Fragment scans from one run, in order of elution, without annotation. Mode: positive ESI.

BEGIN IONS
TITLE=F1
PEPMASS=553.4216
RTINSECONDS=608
225.0401 58
272.2949 178
296.3271 195
297.3360 57
298.3541 194
300.3242 178
338.3822 161
339.3813 85
341.3998 63
356.3865 744
357.3911 247
358.3953 64
371.2188 218
550.5085 59
550.6258 999
551.3599 61
551.6252 540
553.4282 648
END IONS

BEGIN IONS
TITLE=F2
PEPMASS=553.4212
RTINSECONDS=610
195.0002 66
259.0668 71
272.3063 90
296.3320 157
299.0586 88
300.3307 55
302.9901 59
314.3579 62
355.0717 66
356.3882 919
357.3849 281
358.3947 90
371.2237 218
550.6266 999
551.3508 114
551.5776 95
551.6252 610
553.4244 857
END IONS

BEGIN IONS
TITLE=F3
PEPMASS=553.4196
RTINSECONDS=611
139.1197 52
223.0627 79
268.2968 123
272.2979 135
283.2596 68
296.3277 162
299.0567 58
338.3831 62
339.3777 65
340.3928 68
356.3864 766
357.3954 279
358.3907 71
371.2143 137
550.6254 999
551.3542 58
551.6260 607
553.4178 985
END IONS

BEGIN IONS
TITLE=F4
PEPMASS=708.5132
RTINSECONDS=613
191.0669 77
193.0854 91
212.2350 58
253.0983 61
343.3620 58
439.2100 197
440.2048 62
495.2625 867
496.2699 257
497.2714 61
551.3293 959
552.3327 228
607.3901 999
608.3918 491
663.4498 525
664.4573 176
665.4580 103
705.5550 61
END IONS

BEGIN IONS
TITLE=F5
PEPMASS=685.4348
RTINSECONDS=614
685.2954 10
685.4354 999
END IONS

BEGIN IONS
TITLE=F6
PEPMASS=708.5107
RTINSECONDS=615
439.2031 229
440.2080 50
495.2642 999
496.2676 295
497.2701 61
551.3267 951
552.3292 352
553.3327 61
607.3889 751
608.3925 284
609.3964 61
663.4529 414
664.4560 192
665.4612 50
END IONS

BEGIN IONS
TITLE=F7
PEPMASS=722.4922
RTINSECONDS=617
439.2027 47
495.2657 238
496.2663 70
551.3277 236
552.3303 99
607.3896 157
608.3926 69
663.4529 72
664.4585 35
685.4348 999
686.4385 79
END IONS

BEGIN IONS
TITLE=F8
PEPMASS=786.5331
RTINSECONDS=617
123.0954 39
124.0913 999
125.0871 164
495.2649 148
496.2657 51
551.3317 140
552.3339 58
607.3989 131
608.3917 68
663.4509 60
664.4542 32
END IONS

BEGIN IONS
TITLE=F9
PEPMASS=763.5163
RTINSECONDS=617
98.0753 46
100.1178 174
101.0764 999
102.0801 75
102.0964 32
102.1331 171
195.0414 31
223.0621 37
251.1303 31
263.1352 31
495.2561 68
496.2781 31
551.3215 50
607.3835 31
663.4293 40
664.3080 32
664.4460 41
665.3257 35
END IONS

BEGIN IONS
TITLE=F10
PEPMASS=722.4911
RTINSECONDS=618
439.2005 65
495.2644 285
496.2662 92
551.3255 243
552.3303 114
607.3896 121
608.3918 57
663.4493 65
685.4329 999
686.4330 79
END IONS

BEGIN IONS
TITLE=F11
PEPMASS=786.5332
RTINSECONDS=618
123.1002 48
124.0909 999
125.0861 231
126.0958 31
495.2601 198
496.2564 52
551.3221 128
552.3282 62
607.3867 146
608.3909 33
663.4474 82
END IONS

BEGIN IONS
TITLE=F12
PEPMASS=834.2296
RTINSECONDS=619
167.0598 272
223.0659 243
225.0442 320
239.0988 420
240.0988 191
285.0086 239
299.0616 611
300.0572 115
301.0558 115
355.0672 999
356.0681 302
357.0715 218
359.0311 284
360.0248 127
371.0988 151
373.0801 146
415.0349 131
429.0892 201
END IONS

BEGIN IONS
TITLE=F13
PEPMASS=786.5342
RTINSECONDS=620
123.0723 41
123.1012 48
124.0903 999
125.0885 111
197.0776 41
237.1252 38
327.1473 36
387.2542 31
439.2085 48
462.2312 33
495.2668 181
551.3332 171
552.3286 62
607.3893 146
608.3964 86
663.4509 98
746.9885 31
783.7305 51
END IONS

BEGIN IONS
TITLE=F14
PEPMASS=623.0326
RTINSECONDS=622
290.9323 111
300.3294 112
301.3250 97
329.9539 178
331.9541 227
349.9677 106
353.9637 114
393.9655 362
413.9799 210
415.9752 146
455.9842 256
475.9893 337
477.9845 457
540.0057 978
541.0063 134
558.0156 298
620.7067 299
623.0311 999
END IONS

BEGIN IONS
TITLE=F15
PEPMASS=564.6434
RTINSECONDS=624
267.2666 31
282.2818 15
284.3316 12
298.3473 7
310.3126 10
311.3136 5
312.3645 11
328.3580 13
340.3976 6
559.5070 6
560.5191 9
561.5215 160
562.5228 45
562.6340 10
564.6415 999
END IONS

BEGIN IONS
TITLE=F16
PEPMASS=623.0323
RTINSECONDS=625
168.0059 107
297.2779 122
300.3269 107
331.9517 204
333.9556 133
393.9727 285
413.9749 114
415.9747 133
455.9940 161
457.9865 102
475.9945 279
477.9901 451
540.0052 965
558.0200 474
559.5151 137
560.5157 127
620.7087 373
623.0345 999
END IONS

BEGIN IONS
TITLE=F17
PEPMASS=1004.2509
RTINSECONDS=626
223.0667 152
285.0095 158
299.0626 393
300.0612 177
301.0600 158
355.0704 637
356.0695 433
357.0655 493
358.0682 211
359.0273 403
360.0292 181
361.0274 214
371.1014 279
372.1016 223
373.0970 267
430.0890 250
431.0857 187
1004.2482 999
END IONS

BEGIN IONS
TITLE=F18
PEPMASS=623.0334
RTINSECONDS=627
247.9336 94
248.9861 113
289.9435 113
297.2801 112
300.3284 200
331.9567 90
351.9623 84
393.9757 112
413.9724 117
415.9741 143
455.9865 204
475.9939 199
477.9897 481
540.0023 714
541.0100 118
558.0166 419
620.7076 433
623.0347 999
END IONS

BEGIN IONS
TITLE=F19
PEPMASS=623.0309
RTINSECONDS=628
283.2659 168
289.9431 111
292.9184 92
300.3259 147
393.9725 223
411.9884 93
413.9778 222
415.9750 187
455.9879 190
456.9822 94
475.9908 250
477.9913 424
540.0092 999
541.0048 116
558.0148 431
620.7101 383
621.4227 171
623.0310 861
END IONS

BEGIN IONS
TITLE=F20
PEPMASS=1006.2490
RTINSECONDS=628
286.9897 73
300.0797 124
301.0692 77
355.0708 269
357.0670 117
358.0733 214
359.0248 93
360.0632 99
363.0154 74
371.1085 91
372.1064 122
373.1058 99
375.0797 123
432.0993 75
1003.1308 78
1003.2545 690
1004.2441 999
1006.2486 637
END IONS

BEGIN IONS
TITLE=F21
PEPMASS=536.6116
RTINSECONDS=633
281.2957 77
282.2793 574
283.2818 93
284.3306 29
299.3059 61
300.3246 114
301.3338 19
536.6107 999
END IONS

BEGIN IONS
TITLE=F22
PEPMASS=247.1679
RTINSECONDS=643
107.0662 148
108.0694 62
120.9575 65
122.0637 58
124.0899 999
135.9737 72
137.9789 56
138.0687 54
148.0917 436
163.0974 54
164.1028 85
176.0117 56
187.1040 61
192.1396 72
END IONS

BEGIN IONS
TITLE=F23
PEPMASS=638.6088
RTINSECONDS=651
125.0239 70
132.9947 59
265.2219 61
279.1575 73
283.2610 628
284.2676 233
300.3218 139
311.2039 56
311.2938 999
312.2925 138
324.3646 69
325.3604 67
356.3978 268
357.3909 97
512.9711 67
635.6808 85
636.7081 60
638.6055 208
END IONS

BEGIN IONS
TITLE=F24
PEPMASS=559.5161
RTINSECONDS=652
95.0929 62
132.9914 98
165.0531 54
169.0439 50
255.1325 53
272.1338 52
282.2767 66
302.0754 55
318.1273 61
329.0765 72
556.5829 53
557.2169 53
557.4806 62
559.5146 999
END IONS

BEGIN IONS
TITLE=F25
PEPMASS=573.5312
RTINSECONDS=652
158.9710 62
162.0149 59
187.0272 63
248.0868 53
253.1185 55
259.0971 76
262.1848 64
319.2102 62
490.3267 53
542.3815 89
570.4925 53
571.2853 55
571.4164 58
573.5304 999
END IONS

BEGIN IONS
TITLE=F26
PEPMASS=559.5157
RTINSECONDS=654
223.0613 59
225.0427 60
226.0433 59
297.0464 49
305.1420 70
337.1476 49
363.1422 54
445.2907 57
475.2873 50
559.5117 999
END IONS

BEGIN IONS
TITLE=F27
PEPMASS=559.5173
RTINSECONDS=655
109.1055 65
130.1687 73
135.0070 81
169.0982 54
175.0359 55
189.0928 69
209.0876 63
219.0220 57
236.0533 67
277.1994 56
283.0625 53
308.2949 49
405.2054 63
455.2739 80
517.3761 55
556.5752 51
559.5140 999
END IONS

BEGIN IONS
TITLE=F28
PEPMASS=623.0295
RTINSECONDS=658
283.2595 310
300.3228 397
309.9565 99
331.9536 97
351.9606 120
354.9407 113
393.9749 140
415.9685 251
455.9832 191
475.9386 100
475.9937 139
477.9947 523
478.9745 125
540.0023 764
558.0214 345
620.7087 840
621.4318 105
623.0282 999
END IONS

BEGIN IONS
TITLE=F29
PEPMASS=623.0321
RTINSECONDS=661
125.9966 93
269.2360 98
274.9312 109
283.2565 140
292.9348 131
297.2811 95
300.3229 495
301.3340 143
394.9803 101
413.9899 157
415.9745 323
455.9956 123
475.9944 116
477.9890 414
540.0074 728
558.0125 395
620.7006 493
623.0304 999
END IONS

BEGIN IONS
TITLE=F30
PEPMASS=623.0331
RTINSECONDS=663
283.2579 233
289.9421 142
292.9258 136
300.3276 438
301.3419 145
329.9588 130
391.9769 157
393.9723 302
413.9934 189
415.9702 135
455.9794 136
468.5200 139
475.9865 217
477.9841 554
540.0078 898
558.0167 286
620.7079 711
623.0333 999
END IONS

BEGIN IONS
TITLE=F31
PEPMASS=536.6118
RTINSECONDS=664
171.0451 6
201.8681 7
253.1507 7
281.3004 14
282.2786 111
283.2851 26
284.2912 7
284.3276 59
285.3354 11
299.3127 11
300.3239 75
301.3254 23
338.3823 12
356.3704 7
366.4031 12
384.4205 7
534.6103 9
536.6118 999
END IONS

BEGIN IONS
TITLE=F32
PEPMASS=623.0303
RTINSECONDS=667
248.9807 118
282.3071 158
283.2603 223
297.2767 138
300.3209 338
309.9488 127
311.3014 180
351.9550 149
393.9650 203
413.9772 202
415.9709 239
475.9906 418
477.9867 363
540.0038 999
541.0044 174
558.0093 396
620.7065 887
623.0302 842
END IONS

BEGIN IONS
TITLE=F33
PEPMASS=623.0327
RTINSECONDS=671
290.9309 124
300.3249 315
331.9545 225
340.3885 116
351.9623 117
393.9721 198
413.9716 161
415.9611 139
455.9849 240
457.9753 119
475.9996 141
477.9873 497
540.0023 851
540.9990 160
558.0201 371
620.7015 739
621.4100 133
623.0363 999
END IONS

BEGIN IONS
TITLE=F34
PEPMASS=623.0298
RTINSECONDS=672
289.9456 252
300.3272 400
311.2951 171
331.9606 227
351.9641 228
393.9691 279
413.9828 165
415.9703 219
416.9585 172
455.9833 218
475.9957 235
477.9823 226
540.0096 952
558.0198 334
559.0223 140
620.7054 681
621.4304 176
623.0306 999
END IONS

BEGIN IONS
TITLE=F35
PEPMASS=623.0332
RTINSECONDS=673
126.0010 143
283.2570 158
289.9434 151
297.2764 177
300.3306 270
311.3027 100
331.9517 109
352.9427 118
413.9845 119
455.9878 248
475.9930 336
477.9903 307
540.0102 999
541.0009 94
558.0175 290
620.7020 763
621.5106 85
623.0385 600
END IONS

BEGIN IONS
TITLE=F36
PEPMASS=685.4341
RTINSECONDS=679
133.0696 40
172.0380 40
177.0891 38
222.9805 44
225.0480 36
257.9687 38
269.1128 39
299.0526 53
303.2326 30
329.2195 36
360.0547 35
361.0276 30
368.9456 33
443.1671 29
683.5263 49
683.6700 37
685.4364 999
END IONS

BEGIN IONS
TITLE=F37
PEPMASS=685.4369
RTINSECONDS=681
123.0445 33
149.0464 54
167.0629 106
175.0412 37
223.0630 52
226.9473 43
239.1017 34
239.1275 49
281.0507 45
284.3013 34
298.2771 41
325.1599 32
325.3074 36
355.0677 48
359.0341 42
370.2183 39
685.4344 999
END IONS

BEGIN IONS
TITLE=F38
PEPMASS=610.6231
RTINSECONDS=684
281.2960 173
282.2788 929
283.2676 273
296.3338 125
299.3054 440
300.3165 75
309.3257 114
310.3086 999
311.3126 260
327.3370 269
328.3389 180
352.3953 205
353.4008 100
562.5908 52
565.5673 138
566.5609 105
590.6670 72
608.6690 574
END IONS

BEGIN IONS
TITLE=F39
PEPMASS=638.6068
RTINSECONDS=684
189.0571 54
221.9905 63
265.1690 59
282.3073 59
283.2644 874
284.2664 317
284.3220 48
299.2029 47
310.3166 99
311.2965 999
312.2393 49
312.2935 141
338.3727 56
356.3856 332
357.3831 59
437.1852 49
636.6920 52
638.5992 134
END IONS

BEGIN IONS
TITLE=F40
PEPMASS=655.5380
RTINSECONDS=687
161.0621 72
208.1364 41
269.2386 39
283.2690 187
284.2665 48
297.2787 64
300.3203 43
313.2968 46
356.3820 48
450.9922 50
566.5767 43
587.5492 999
588.5546 499
589.5598 103
END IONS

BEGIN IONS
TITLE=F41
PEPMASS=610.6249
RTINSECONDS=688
281.2992 81
282.2775 999
283.2782 175
296.3250 187
299.3044 549
300.3111 72
309.3258 197
310.3080 654
311.3137 165
326.2997 45
327.3362 340
328.3350 58
352.3952 139
355.0678 42
356.3764 41
565.5596 79
566.5760 71
608.6706 307
END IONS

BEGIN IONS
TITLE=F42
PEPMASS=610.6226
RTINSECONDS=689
281.2968 214
282.2787 839
283.2790 373
284.2733 83
296.3320 201
299.3015 319
309.3280 270
310.3102 999
311.3159 184
312.2965 64
312.3293 64
327.3401 218
328.3546 103
352.3947 193
353.3945 90
354.4009 65
565.5635 136
608.6669 572
END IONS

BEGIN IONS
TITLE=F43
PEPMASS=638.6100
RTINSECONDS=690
99.0505 73
123.0444 55
175.0340 61
187.0823 62
253.1016 55
283.2641 955
284.2651 136
310.2684 54
310.3134 56
311.2945 999
312.2990 203
340.3926 58
356.3867 332
357.3580 70
357.3947 89
445.3180 53
636.3962 92
636.6963 79
END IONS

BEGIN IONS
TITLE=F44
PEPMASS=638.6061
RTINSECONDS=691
107.0945 63
111.0904 72
181.0848 54
218.0705 58
222.0087 56
283.2631 999
284.2669 155
300.3244 101
310.3074 77
311.2935 946
312.2936 66
356.3907 69
357.3894 173
367.3845 62
434.2863 57
470.3600 70
636.7056 160
638.6014 160
END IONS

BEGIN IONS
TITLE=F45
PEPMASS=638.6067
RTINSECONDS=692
123.0703 87
138.1310 73
158.9719 104
181.1307 83
217.0852 73
272.3007 143
283.2621 999
284.2662 267
285.2659 77
311.2995 667
312.3008 203
341.3476 68
356.3407 83
356.3877 342
635.5377 68
635.7429 67
636.6868 110
638.6108 186
END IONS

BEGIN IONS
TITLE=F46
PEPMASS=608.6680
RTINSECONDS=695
267.2684 215
281.3002 105
282.2768 388
283.2799 160
283.3200 103
296.3319 322
301.3313 126
310.3053 159
323.3314 122
352.3879 193
353.3970 93
359.0293 94
588.6054 101
590.6388 127
606.5128 130
606.6763 255
607.0057 87
608.6674 999
END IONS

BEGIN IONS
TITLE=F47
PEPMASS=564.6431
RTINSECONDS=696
267.2686 17
268.2703 7
281.2913 15
282.2787 135
283.2802 22
284.3318 9
299.3089 13
299.3382 6
309.3224 18
310.3095 121
311.3112 17
312.3205 6
312.3610 10
313.3668 10
327.3357 17
328.3508 10
562.6368 10
564.6418 999
END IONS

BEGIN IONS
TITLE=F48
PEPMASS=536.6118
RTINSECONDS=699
167.0264 8
251.0525 8
282.2761 69
283.2811 19
284.3289 39
285.3351 8
300.2695 8
300.3272 187
301.3272 14
336.8034 8
337.7935 8
338.3806 13
364.8010 7
384.4122 10
408.4528 10
445.8342 7
492.5540 7
536.6134 999
END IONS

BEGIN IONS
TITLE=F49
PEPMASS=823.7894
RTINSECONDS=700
111.1247 72
123.0464 60
195.1353 51
199.1365 71
218.9910 50
222.0792 56
227.2006 57
288.9653 48
304.1115 66
429.2803 49
475.0045 52
507.2021 66
526.2734 47
569.5285 49
821.7792 99
823.7910 999
END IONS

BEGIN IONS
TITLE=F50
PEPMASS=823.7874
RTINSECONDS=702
151.1505 51
167.0600 66
173.1559 65
217.0444 58
265.1887 52
314.1792 51
327.2244 54
685.4532 60
757.0190 60
821.6842 61
821.7626 57
823.7873 999
END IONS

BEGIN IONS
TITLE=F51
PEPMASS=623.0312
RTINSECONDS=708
185.9518 104
283.2617 125
297.2762 103
300.3259 297
331.9569 102
354.9341 101
393.9767 135
413.9824 139
415.9777 126
455.9869 154
475.9888 132
477.9837 356
539.9476 97
540.0078 999
558.0180 183
620.7044 555
621.4239 163
623.0315 751
END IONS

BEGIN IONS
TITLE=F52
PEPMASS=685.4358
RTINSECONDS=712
149.0471 84
253.1041 45
270.9723 61
283.2689 46
297.0642 44
297.2856 50
345.1157 53
346.9907 48
360.0157 44
489.0399 45
683.6480 68
685.4321 999
END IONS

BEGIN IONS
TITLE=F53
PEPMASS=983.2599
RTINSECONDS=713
223.0637 200
225.0605 122
285.0082 212
297.0807 158
299.0647 454
300.0643 150
355.0705 999
356.0691 225
357.0600 279
359.0268 471
360.0261 155
371.1019 397
372.0991 163
373.0872 182
374.0861 203
429.0902 281
430.0880 150
445.1191 184
END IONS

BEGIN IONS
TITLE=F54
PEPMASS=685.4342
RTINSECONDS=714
124.0490 48
168.0592 43
174.0553 45
175.0376 38
197.0559 37
200.9770 41
209.1009 45
223.0868 37
226.0505 49
271.0086 41
311.2984 50
312.2991 41
427.2168 46
465.2872 37
627.5992 44
683.5695 39
683.6443 63
685.4383 999
END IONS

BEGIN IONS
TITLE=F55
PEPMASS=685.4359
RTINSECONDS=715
109.0997 39
167.0445 29
219.0925 31
227.0332 28
266.0854 33
285.1013 31
341.1682 36
355.0547 38
409.1798 38
527.2458 39
547.0873 30
605.5347 30
618.5338 29
619.5285 33
627.5757 49
683.6418 73
685.4338 999
END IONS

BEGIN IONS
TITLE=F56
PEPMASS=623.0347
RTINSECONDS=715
282.3203 129
283.2584 195
297.2781 135
298.2896 136
300.3282 576
309.9417 166
331.9536 185
351.9651 188
393.9649 356
415.9839 135
455.9749 208
475.9975 247
477.9929 358
540.0073 999
558.0118 201
620.7068 987
621.4332 180
623.0288 721
END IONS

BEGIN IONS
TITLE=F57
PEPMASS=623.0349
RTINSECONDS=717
270.2578 118
283.2583 222
297.2816 385
300.3225 304
311.2991 215
331.9362 113
332.9384 133
333.9490 218
351.9667 124
455.9930 116
457.9846 124
475.9866 291
477.9948 255
540.0054 710
541.0049 175
558.0150 345
620.7042 999
623.0349 993
END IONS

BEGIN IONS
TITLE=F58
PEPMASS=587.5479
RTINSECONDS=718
101.9546 48
123.0458 55
191.0253 50
213.0205 45
306.9507 61
316.3053 61
335.2216 50
361.1663 45
373.2526 73
500.3812 47
584.5924 94
585.3846 43
587.5498 999
END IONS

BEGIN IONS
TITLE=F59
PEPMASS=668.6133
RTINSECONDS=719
97.1063 91
137.1327 56
163.1483 65
167.0619 101
179.1033 76
207.0905 91
213.1029 58
225.0442 62
283.2629 480
284.2754 95
311.2930 999
312.3017 151
391.2102 81
396.0908 57
396.9666 94
665.4918 59
665.7264 89
666.6011 64
END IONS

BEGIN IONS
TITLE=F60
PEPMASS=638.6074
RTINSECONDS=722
211.0747 51
260.8854 57
272.2863 59
281.8980 49
283.2610 999
284.2678 253
309.1174 49
311.2943 927
312.2970 232
347.0950 59
355.1988 69
356.3916 213
357.3832 58
397.1799 49
600.2960 56
635.6849 49
636.6976 115
638.6143 193
END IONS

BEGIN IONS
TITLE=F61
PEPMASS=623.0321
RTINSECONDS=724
206.9648 124
283.2621 200
289.9478 205
300.3305 186
351.9637 125
393.9722 354
413.9737 190
415.9759 350
456.0017 134
457.9782 121
475.9925 327
477.9899 700
540.0104 888
541.0045 239
558.0153 429
620.7054 633
621.4228 224
623.0276 999
END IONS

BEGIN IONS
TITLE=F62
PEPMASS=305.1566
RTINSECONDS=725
109.0425 39
133.9938 34
154.0999 34
161.9807 33
170.0418 32
175.0330 33
208.1198 52
213.2373 34
248.0904 32
303.1425 45
303.2911 42
305.1595 999
END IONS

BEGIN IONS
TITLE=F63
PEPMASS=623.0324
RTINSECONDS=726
269.2456 99
284.3258 76
300.3205 182
331.9518 239
351.9573 166
393.9699 261
413.9750 155
415.9692 101
455.9843 314
457.9868 93
475.9876 284
477.9909 434
540.0060 999
541.0164 119
558.0197 278
620.7101 470
621.4158 101
623.0331 978
END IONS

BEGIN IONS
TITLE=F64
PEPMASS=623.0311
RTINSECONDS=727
248.9786 80
300.3259 90
331.9558 112
333.9464 77
351.9572 76
353.9560 81
393.9709 295
413.9814 94
415.9702 116
455.9855 211
457.9847 140
475.9947 208
477.9900 376
540.0069 867
541.0089 117
558.0161 297
620.7045 117
623.0311 999
END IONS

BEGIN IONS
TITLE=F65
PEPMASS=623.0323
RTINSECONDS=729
274.9322 58
289.9400 83
331.9543 114
351.9598 102
353.9550 55
393.9687 201
395.9673 50
413.9774 166
415.9739 141
455.9876 261
457.9863 80
475.9969 199
477.9900 380
540.0071 999
541.0112 146
558.0152 366
559.0171 66
623.0330 934
END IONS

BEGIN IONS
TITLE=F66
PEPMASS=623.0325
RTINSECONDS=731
287.9485 65
289.9409 66
291.9377 60
331.9537 139
333.9448 58
351.9594 60
393.9694 225
413.9733 180
415.9745 137
455.9896 210
457.9839 74
475.9898 202
477.9880 387
478.9914 65
540.0033 999
541.0107 86
558.0176 355
623.0322 849
END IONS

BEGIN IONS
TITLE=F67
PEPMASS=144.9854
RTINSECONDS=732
103.9603 200
105.9533 38
106.0687 33
121.9703 999
122.9736 98
123.9679 241
131.9666 40
133.9605 51
143.0787 39
END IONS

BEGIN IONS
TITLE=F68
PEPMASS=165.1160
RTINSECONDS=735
96.0732 53
98.0950 43
104.0555 67
107.0646 466
109.0797 56
118.9758 52
123.0505 52
123.0820 138
123.0971 119
124.0905 999
125.0783 192
125.0923 193
134.1018 56
136.0826 49
141.0720 47
148.0921 157
163.1009 145
END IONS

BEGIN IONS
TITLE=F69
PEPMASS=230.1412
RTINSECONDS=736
104.0528 20
107.0659 188
108.0686 29
124.0919 500
125.0926 19
131.0645 19
148.0900 459
149.0869 274
150.0857 29
162.1001 15
172.0895 121
173.0898 29
189.1153 222
190.1138 48
191.0992 17
213.1155 29
230.1414 999
END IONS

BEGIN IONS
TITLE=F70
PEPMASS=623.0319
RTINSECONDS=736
287.9473 71
289.9424 71
311.9461 73
331.9534 139
351.9591 68
353.9566 79
393.9693 264
413.9757 207
415.9746 136
455.9867 172
457.9947 55
475.9938 278
477.9910 451
478.9745 58
540.0052 989
541.0072 118
558.0159 378
623.0295 999
END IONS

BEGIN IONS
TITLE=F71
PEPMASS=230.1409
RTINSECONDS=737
107.0653 248
108.0650 14
124.0917 366
125.0942 41
131.0676 14
148.0901 321
149.0858 276
150.0890 23
172.0905 60
173.0868 17
187.0991 16
189.1163 148
190.1103 21
213.1161 17
230.1401 999
END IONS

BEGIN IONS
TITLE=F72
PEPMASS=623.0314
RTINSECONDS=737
204.9759 51
269.9395 54
287.9459 53
289.9445 56
331.9528 150
349.9640 54
351.9613 99
393.9722 231
413.9794 155
415.9708 144
455.9853 174
457.9852 71
475.9950 254
477.9897 390
540.0059 999
541.0079 138
558.0160 354
623.0338 941
END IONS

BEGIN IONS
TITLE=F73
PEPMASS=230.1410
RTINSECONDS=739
100.9630 10
107.0660 128
108.0709 10
119.9742 11
121.0846 11
123.0954 10
124.0913 301
125.0922 11
131.0681 16
148.0904 194
149.0865 183
150.0876 13
172.0905 22
189.1145 66
190.1178 31
213.1104 25
216.1785 10
230.1418 999
END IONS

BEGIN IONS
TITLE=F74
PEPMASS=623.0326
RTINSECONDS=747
269.9384 52
289.9429 86
331.9540 144
351.9595 94
353.9571 56
393.9697 251
395.9671 50
413.9763 160
415.9722 138
455.9874 221
457.9833 71
475.9917 245
477.9899 404
540.0060 999
541.0080 116
558.0168 366
559.0201 55
623.0322 823
END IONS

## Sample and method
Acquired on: impact
Run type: blank
Study: Trachymyrmex septentrionalis fungus garden colonized with Trichoderma sp JKS1879 JKS1921 and JKS1884
Keywords: Fungus garden, Trichoderma
